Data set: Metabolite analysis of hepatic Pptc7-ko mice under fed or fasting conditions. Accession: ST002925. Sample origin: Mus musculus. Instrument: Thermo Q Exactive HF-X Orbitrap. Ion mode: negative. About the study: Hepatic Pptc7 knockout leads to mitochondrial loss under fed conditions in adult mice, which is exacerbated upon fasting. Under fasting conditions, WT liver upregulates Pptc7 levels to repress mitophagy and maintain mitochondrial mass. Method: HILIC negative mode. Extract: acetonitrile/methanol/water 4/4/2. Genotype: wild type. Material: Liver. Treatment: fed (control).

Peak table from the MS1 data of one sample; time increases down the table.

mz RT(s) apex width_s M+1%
136.935 1122 5.0e5 10 -
84.950 1123 1.3e6 33 -
95.979 1123 1.2e6 20 -
155.036 1124 7.8e5 24 -
172.998 1124 5.5e5 11 -
101.023 1127 1.2e6 72 -
136.990 1127 2.4e6 52 -
91.029 1127 1.0e6 50 -
76.969 1129 8.0e5 11 -
140.985 1133 1.3e6 14 -
172.916 1136 5.4e5 11 -
689.713 1136 5.3e5 17 -
76.969 1137 8.5e5 14 -
130.956 1137 8.9e5 435 -
99.006 1137 6.0e5 2 -
154.876 1139 2.2e6 5 -
172.810 1139 1.6e6 5 -
155.124 1139 1.4e6 2 -
140.908 1139 1.1e6 5 -
173.102 1139 9.7e5 2 -
232.695 1139 7.9e5 5 -
141.123 1139 6.9e5 2 -
233.151 1139 4.8e5 3 -
155.034 1142 6.1e5 3 -
155.036 1145 7.5e5 5 -
172.999 1145 5.3e5 15 -
95.979 1146 1.3e6 17 -
84.950 1149 1.1e6 5 -
76.969 1149 7.6e5 3 -
157.005 1152 2.2e6 517 -
88.987 1152 1.2e6 35 -
120.037 1152 8.1e5 24 -
75.008 1153 6.0e5 458 -
76.969 1154 9.5e5 8 -
84.950 1154 1.1e6 13 -
172.916 1157 5.1e5 24 -
88.987 1158 1.1e6 5 -
155.037 1158 7.1e5 14 -
155.124 1160 1.2e6 4 -
173.102 1160 8.3e5 4 -
